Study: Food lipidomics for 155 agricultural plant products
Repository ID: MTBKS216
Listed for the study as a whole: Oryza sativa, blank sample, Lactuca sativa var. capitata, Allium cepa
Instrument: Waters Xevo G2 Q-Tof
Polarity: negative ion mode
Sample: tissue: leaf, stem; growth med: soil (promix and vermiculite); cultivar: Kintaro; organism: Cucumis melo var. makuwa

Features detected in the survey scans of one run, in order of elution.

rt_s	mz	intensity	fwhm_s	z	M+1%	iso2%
644	692.438	2.3e2	2	-	-	-
644	670.446	5.1e2	4	-	-	-
644	142.884	4.4e2	5	-	-	-
644	195.817	4.1e2	2	-	-	-
644	754.437	3.6e2	1	-	-	-
644	695.454	3.4e2	6	-	-	-
644	119.947	2.4e2	4	-	-	-
644	672.476	2.3e2	3	-	-	-
645	107.025	2.4e2	5	-	-	-
645	136.050	2.0e2	2	-	-	-
645	101.935	3.6e2	4	-	-	-
645	123.054	3.4e2	2	-	-	-
645	199.804	3.2e2	4	-	-	-
645	344.186	2.3e2	2	-	-	-
646	148.053	3.6e2	2	-	-	-
646	134.035	2.7e2	3	-	-	-
646	937.523	3.6e2	4	-	-	-
646	127.051	2.2e2	3	-	-	-
647	693.448	6.5e2	11	-	-	-
647	123.057	4.5e2	1	-	-	-
647	219.846	4.5e2	4	-	-	-
647	243.899	3.0e2	2	-	-	-
647	324.720	2.0e2	2	-	-	-
647	734.462	2.4e2	3	-	-	-
647	951.509	2.4e2	3	-	-	-
648	106.038	2.9e2	1	-	-	-
648	182.837	3.1e2	2	-	-	-
648	137.031	2.7e2	2	-	-	-
648	318.714	2.0e2	4	-	-	-
648	144.881	4.2e2	12	-	-	-
648	199.807	3.7e2	2	-	-	-
649	320.717	3.9e2	7	-	-	-
649	732.449	2.8e2	1	-	-	-
649	219.849	3.2e2	2	-	-	-
650	937.545	5.5e2	1	-	-	-
650	951.521	3.4e2	3	-	-	-
650	691.434	5.4e2	8	-	-	-
650	377.280	3.8e2	1	-	-	-
650	180.862	2.7e2	2	-	-	-
650	123.058	2.3e2	2	-	-	-
650	776.440	2.3e2	2	-	-	-
650	159.975	2.1e2	2	-	-	-
651	257.822	2.8e2	4	-	-	-
651	146.964	3.4e2	3	-	-	-
651	938.527	3.2e2	3	-	-	-
651	134.037	2.5e2	2	-	-	-
652	697.481	4.4e2	2	-	-	-
652	137.031	2.9e2	1	-	-	-
652	672.465	2.9e2	8	-	-	-
652	231.936	2.6e2	2	-	-	-
652	122.036	2.0e2	2	-	-	-
652	146.967	5.0e2	4	-	-	-
652	195.813	4.4e2	2	-	-	-
653	670.461	4.7e2	5	-	-	-
653	182.837	3.2e2	2	-	-	-
653	106.042	2.4e2	2	-	-	-
653	134.895	2.1e2	2	-	-	-
654	320.716	4.2e2	1	-	-	-
654	134.035	2.4e2	1	-	-	-
654	221.844	3.8e2	1	-	-	-
654	199.804	3.0e2	2	-	-	-
654	732.451	2.9e2	2	-	-	-
655	195.812	4.7e2	2	-	-	-
655	130.040	2.6e2	3	-	-	-
655	697.485	3.4e2	2	1	30	-
655	695.461	5.6e2	10	-	-	-
655	939.534	4.2e2	2	-	-	-
655	136.051	3.9e2	1	-	-	-
655	257.824	2.8e2	2	-	-	-
655	937.542	4.0e2	5	-	-	-
655	952.501	3.4e2	2	-	-	-
655	694.447	3.2e2	3	-	-	-
655	198.944	2.0e2	2	-	-	-
656	187.941	2.0e2	5	-	-	-
656	322.715	4.9e2	3	-	-	-
656	199.805	4.5e2	2	-	-	-
656	670.455	7.1e2	7	-	-	-
657	754.439	3.3e2	2	-	-	-
657	322.711	3.0e2	1	-	-	-
657	146.964	4.1e2	2	-	-	-
657	938.543	2.9e2	2	-	-	-
657	195.815	6.5e2	3	-	-	-
657	672.468	3.4e2	2	-	-	-
657	137.007	2.5e2	2	-	-	-
658	756.454	3.6e2	1	-	-	-
658	219.845	3.0e2	3	-	-	-
658	699.485	3.0e2	3	-	-	-
658	106.039	2.2e2	2	-	-	-
659	182.861	2.0e2	1	-	-	-
659	320.714	5.5e2	2	-	-	-
659	691.441	6.0e2	3	-	-	-
659	243.905	3.2e2	2	-	-	-
660	134.035	3.0e2	2	-	-	-
660	693.451	6.4e2	2	-	-	-
660	322.716	4.6e2	3	-	-	-
660	187.942	2.2e2	2	-	-	-
660	195.812	6.0e2	4	-	-	-
660	219.848	3.1e2	2	-	-	-
660	150.070	2.0e2	3	-	-	-
661	694.456	3.1e2	6	-	-	-
661	123.056	2.8e2	2	-	-	-
661	695.472	3.7e2	3	-	-	-
661	137.010	3.6e2	1	-	-	-
661	107.020	2.1e2	2	-	-	-
661	219.842	3.8e2	3	-	-	-
661	320.721	3.9e2	5	-	-	-
661	756.440	2.3e2	3	-	-	-
662	732.432	2.8e2	4	-	-	-
662	300.206	2.1e2	5	-	-	-
662	697.478	4.8e2	3	-	-	-
662	136.053	2.0e2	1	-	-	-
662	670.465	5.0e2	3	-	-	-
662	951.512	2.8e2	2	-	-	-
662	754.423	2.7e2	4	-	-	-
662	243.895	4.8e2	3	-	-	-
663	162.888	2.6e2	2	-	-	-
664	692.440	2.1e2	2	-	-	-
664	693.445	5.9e2	10	-	-	-
664	952.514	2.8e2	1	-	-	-
664	106.044	2.1e2	3	-	-	-
664	110.037	2.1e2	3	-	-	-
665	697.472	3.2e2	2	-	-	-
665	180.861	2.0e2	3	-	-	-
665	124.052	4.1e2	1	-	-	-
665	257.823	3.3e2	2	-	-	-
665	937.522	3.1e2	4	1	61	-
665	134.041	3.0e2	2	-	-	-
665	951.506	2.7e2	2	-	-	-
665	245.952	2.2e2	3	-	-	-
666	732.445	3.3e2	3	-	-	-
666	144.885	2.5e2	2	-	-	-
666	179.859	2.1e2	3	-	-	-
667	696.467	3.4e2	2	-	-	-
667	697.486	2.0e2	3	-	-	-
667	197.810	7.4e2	1	-	-	-
667	219.845	3.3e2	2	-	-	-
667	123.055	2.7e2	3	-	-	-
667	160.843	2.1e2	2	-	-	-
667	320.715	3.6e2	5	-	-	-
668	199.805	2.5e2	5	-	-	-
668	148.051	2.4e2	4	-	-	-
668	146.966	3.8e2	10	-	-	-
668	732.455	3.1e2	1	-	-	-
668	134.038	2.8e2	1	-	-	-
669	257.814	2.0e2	6	-	-	-
669	692.425	2.4e2	2	-	-	-
670	197.807	5.2e2	2	-	-	-
670	299.203	4.6e2	3	-	-	-
670	106.044	2.5e2	1	-	-	-
670	255.820	2.3e2	4	-	-	-
670	693.453	5.4e2	6	-	-	-
670	106.040	2.6e2	3	-	-	-
671	485.278	2.2e2	2	-	-	-
671	691.437	5.9e2	4	-	-	-
671	199.802	3.6e2	2	-	-	-
672	672.471	2.4e2	2	-	-	-
672	134.034	2.8e2	2	-	-	-
672	319.223	2.0e2	3	-	-	-
672	324.710	2.0e2	3	-	-	-
673	696.465	2.5e2	2	-	-	-
674	182.839	2.2e2	2	-	-	-
674	219.841	3.4e2	7	-	-	-
675	670.449	7.5e2	6	-	-	-
675	142.879	5.1e2	1	-	-	-
675	695.464	4.8e2	6	-	-	-
675	136.049	2.6e2	2	-	-	-
675	146.966	4.3e2	6	-	-	-
676	951.523	3.9e2	2	-	-	-
676	692.443	2.3e2	2	-	-	-
676	101.933	2.2e2	3	-	-	-
676	324.718	2.1e2	3	-	-	-
676	693.437	5.9e2	2	-	-	-
676	148.051	5.0e2	2	-	-	-
676	694.450	4.0e2	2	-	-	-
676	754.425	2.9e2	6	-	-	-
676	753.414	2.1e2	2	-	-	-
677	778.408	1.9e2	2	-	-	-
677	144.884	3.2e2	2	-	-	-
677	142.877	6.3e2	2	-	-	-
677	320.714	5.8e2	3	-	-	-
678	146.964	6.4e2	5	-	-	-
678	197.808	5.9e2	4	-	-	-
678	127.047	3.2e2	1	-	-	-
678	692.435	2.8e2	4	-	-	-
678	185.907	3.8e2	2	-	-	-
678	130.039	5.0e2	2	-	-	-
678	697.474	4.0e2	7	-	-	-
678	102.932	3.5e2	2	-	-	-
678	672.477	2.2e2	3	-	-	-
679	937.534	4.6e2	4	-	-	-
679	134.034	2.6e2	7	-	-	-
679	694.452	2.2e2	4	-	-	-
680	693.449	5.4e2	1	-	-	-
680	670.451	4.9e2	3	-	-	-
680	428.631	2.7e2	2	-	-	-
680	101.933	2.8e2	1	-	-	-
681	691.431	4.9e2	3	-	-	-
681	231.928	3.9e2	2	-	-	-
681	219.846	2.8e2	4	-	-	-
681	144.882	4.9e2	6	-	-	-
681	124.053	2.1e2	1	-	-	-
681	106.041	2.5e2	8	-	-	-
682	107.023	3.2e2	1	-	-	-
682	121.043	5.8e2	2	-	-	-
682	754.429	4.1e2	2	-	-	-
682	672.468	3.8e2	2	-	-	-
682	142.878	2.2e2	2	-	-	-
683	107.027	3.4e2	1	-	-	-
683	122.036	2.1e2	4	-	-	-
683	320.716	3.9e2	4	-	-	-
683	159.978	2.6e2	4	-	-	-
683	696.452	2.0e2	2	-	-	-
683	758.462	2.0e2	2	-	-	-
684	670.450	5.0e2	5	-	-	-
684	195.812	4.1e2	3	-	-	-
684	146.961	2.2e2	2	-	-	-
684	134.035	2.7e2	1	-	-	-
684	692.420	2.4e2	1	-	-	-
684	197.805	5.1e2	4	-	-	-
684	322.714	4.1e2	2	-	-	-
685	146.877	2.2e2	2	-	-	-
685	754.413	2.1e2	3	-	-	-
685	694.450	3.7e2	3	-	-	-
686	113.000	2.1e2	2	-	-	-
686	318.725	2.0e2	2	-	-	-
686	691.437	6.7e2	5	-	-	-
686	142.883	2.9e2	4	-	-	-
686	162.839	2.3e2	2	-	-	-
686	173.046	2.0e2	2	-	-	-
686	124.052	2.0e2	4	-	-	-
687	758.472	2.2e2	2	-	-	-
687	195.809	4.1e2	4	-	-	-
687	243.959	2.4e2	2	-	-	-
687	127.045	3.3e2	2	-	-	-
688	159.978	2.1e2	1	-	-	-
688	299.200	5.6e2	4	-	-	-
688	697.481	2.8e2	3	-	-	-
689	693.445	6.0e2	5	-	-	-
689	199.804	4.0e2	3	-	-	-
689	142.881	2.8e2	4	-	-	-
689	938.525	4.1e2	1	-	-	-
689	159.974	2.2e2	1	-	-	-
690	695.460	6.3e2	2	-	-	-
690	197.808	5.0e2	6	-	-	-
690	133.042	2.3e2	3	-	-	-
690	430.627	2.0e2	3	-	-	-
690	778.420	2.7e2	3	-	-	-
690	694.446	2.3e2	2	-	-	-
691	670.449	4.0e2	2	-	-	-
691	150.064	2.0e2	3	-	-	-
691	320.719	4.3e2	5	-	-	-
692	691.434	4.4e2	9	-	-	-
692	199.805	4.4e2	2	-	-	-
692	201.955	2.5e2	3	-	-	-
692	142.883	3.7e2	3	-	-	-
692	695.448	3.6e2	3	-	-	-
692	732.436	3.0e2	3	-	-	-
692	136.052	2.8e2	2	-	-	-
692	127.053	2.7e2	1	-	-	-
692	255.819	2.6e2	2	-	-	-
693	754.434	3.8e2	2	-	-	-
693	134.038	3.3e2	2	-	-	-
693	670.455	6.4e2	5	-	-	-
694	322.714	5.0e2	7	-	-	-
694	937.536	2.8e2	3	1	53	-
694	201.952	2.6e2	2	-	-	-
694	693.447	6.3e2	3	-	-	-
694	144.885	4.7e2	4	-	-	-
694	123.052	4.5e2	1	-	-	-
694	697.466	4.1e2	2	-	-	-
694	754.420	3.2e2	8	-	-	-
694	672.470	2.9e2	3	-	-	-
694	182.842	2.7e2	2	-	-	-
695	696.463	2.4e2	3	-	-	-
695	133.043	2.1e2	2	-	-	-
695	243.901	4.2e2	1	-	-	-
696	754.440	4.5e2	2	-	-	-
696	197.811	4.4e2	6	-	-	-
696	195.812	4.8e2	4	-	-	-
696	101.934	4.6e2	2	-	-	-
696	698.482	2.0e2	3	-	-	-
697	670.445	6.0e2	4	-	-	-
697	320.718	5.5e2	3	-	-	-
697	148.052	2.7e2	3	-	-	-
697	732.437	2.7e2	2	-	-	-
697	695.469	5.5e2	2	-	-	-
697	123.055	3.0e2	1	-	-	-
697	344.189	2.7e2	2	-	-	-
697	187.940	3.1e2	3	-	-	-
697	951.511	2.3e2	2	-	-	-
698	697.474	3.7e2	3	-	-	-
698	255.823	2.7e2	2	-	-	-
698	160.889	4.5e2	2	-	-	-
698	692.441	2.4e2	2	-	-	-
698	695.457	3.2e2	3	1	53	-
698	694.449	2.6e2	7	-	-	-
698	159.975	2.0e2	3	-	-	-
698	299.202	5.2e2	4	1	20	-
699	195.813	5.1e2	3	-	-	-
700	199.808	3.2e2	1	-	-	-
700	757.450	3.0e2	2	-	-	-
700	221.840	2.5e2	3	-	-	-
700	754.433	3.7e2	3	-	-	-
700	692.429	2.3e2	2	-	-	-
700	144.880	4.8e2	3	-	-	-
700	322.717	4.7e2	1	-	-	-
700	732.449	2.7e2	4	-	-	-
700	951.508	2.5e2	3	-	-	-
700	320.713	3.2e2	3	-	-	-
700	107.022	3.1e2	2	-	-	-
701	134.035	2.9e2	2	-	-	-
701	319.225	2.8e2	2	-	-	-
701	107.027	2.1e2	4	-	-	-
701	734.459	2.9e2	2	-	-	-
702	148.051	3.6e2	2	-	-	-
702	219.844	2.1e2	3	-	-	-
702	144.882	3.4e2	3	-	-	-
702	182.840	2.0e2	1	-	-	-
702	756.442	2.0e2	4	-	-	-
702	937.522	2.8e2	3	-	-	-
702	160.896	2.3e2	3	-	-	-
702	159.979	2.2e2	2	-	-	-
703	695.468	5.5e2	6	-	-	-
703	691.436	4.6e2	3	-	-	-
703	299.206	3.9e2	2	-	-	-
703	692.452	2.1e2	2	-	-	-
703	219.840	5.3e2	2	-	-	-
703	148.056	2.6e2	1	-	-	-
704	732.441	2.4e2	2	-	-	-
704	159.893	2.2e2	1	-	-	-
704	322.712	3.2e2	5	-	-	-
704	219.849	2.7e2	2	-	-	-
704	937.528	2.2e2	4	-	-	-
704	695.459	4.2e2	2	-	-	-
704	199.808	3.3e2	2	-	-	-
704	938.541	2.2e2	2	-	-	-
705	197.808	4.0e2	3	-	-	-
705	694.449	5.2e2	2	-	-	-
705	320.719	4.8e2	7	-	-	-
705	144.887	2.5e2	2	-	-	-
706	113.000	2.9e2	2	-	-	-
706	696.473	2.7e2	3	-	-	-
706	697.491	2.4e2	2	-	-	-
706	130.991	2.2e2	3	-	-	-
706	144.877	3.1e2	2	-	-	-
706	106.042	1.9e2	4	-	-	-
707	219.846	4.6e2	5	-	-	-
707	694.441	2.3e2	2	-	-	-
707	671.459	7.3e2	4	-	-	-
707	144.881	3.9e2	3	-	-	-
707	756.455	2.8e2	1	-	-	-
707	670.456	6.7e2	4	-	-	-
708	697.472	3.6e2	2	-	-	-
708	691.432	5.3e2	10	-	-	-
708	221.846	2.7e2	2	-	-	-
708	124.051	2.0e2	5	-	-	-
708	197.810	5.3e2	5	-	-	-
708	754.444	5.1e2	1	-	-	-
708	134.036	3.0e2	3	-	-	-
708	136.048	2.0e2	3	-	-	-
709	670.446	3.6e2	2	-	-	-
709	951.508	3.2e2	2	-	-	-
709	199.804	2.9e2	2	-	-	-
709	432.634	2.2e2	2	-	-	-
709	121.039	2.4e2	2	-	-	-
709	187.944	2.1e2	2	-	-	-
709	696.459	1.9e2	3	-	-	-
710	195.811	4.6e2	4	-	-	-
710	695.471	4.2e2	2	-	-	-
710	199.807	2.9e2	3	-	-	-
711	754.422	3.0e2	3	-	-	-
711	107.024	2.6e2	3	-	-	-
711	231.931	2.4e2	2	-	-	-
711	671.469	7.5e2	3	-	-	-
711	671.453	6.5e2	3	1	45	-
712	197.805	6.6e2	2	-	-	-
712	146.967	3.8e2	3	-	-	-
712	144.884	3.6e2	1	-	-	-
713	106.041	2.7e2	1	-	-	-
713	695.461	5.0e2	5	-	-	-
713	130.042	2.0e2	2	-	-	-
713	756.458	3.2e2	2	-	-	-
713	197.810	6.1e2	2	-	-	-
713	199.805	2.8e2	3	-	-	-
714	195.814	4.4e2	2	-	-	-
714	672.471	3.5e2	8	-	-	-
714	755.430	2.1e2	2	-	-	-
714	195.809	3.8e2	2	-	-	-
714	187.937	3.2e2	1	-	-	-
714	144.881	2.6e2	5	-	-	-
715	754.440	2.1e2	3	-	-	-
715	127.053	2.1e2	2	-	-	-
715	734.449	2.2e2	4	-	-	-
715	159.977	2.1e2	3	-	-	-
715	146.966	6.3e2	4	-	-	-
715	320.717	3.5e2	6	-	-	-
715	697.475	3.3e2	2	-	-	-
715	732.450	2.7e2	1	-	-	-
716	219.844	4.1e2	2	-	-	-
716	758.461	2.5e2	2	-	-	-
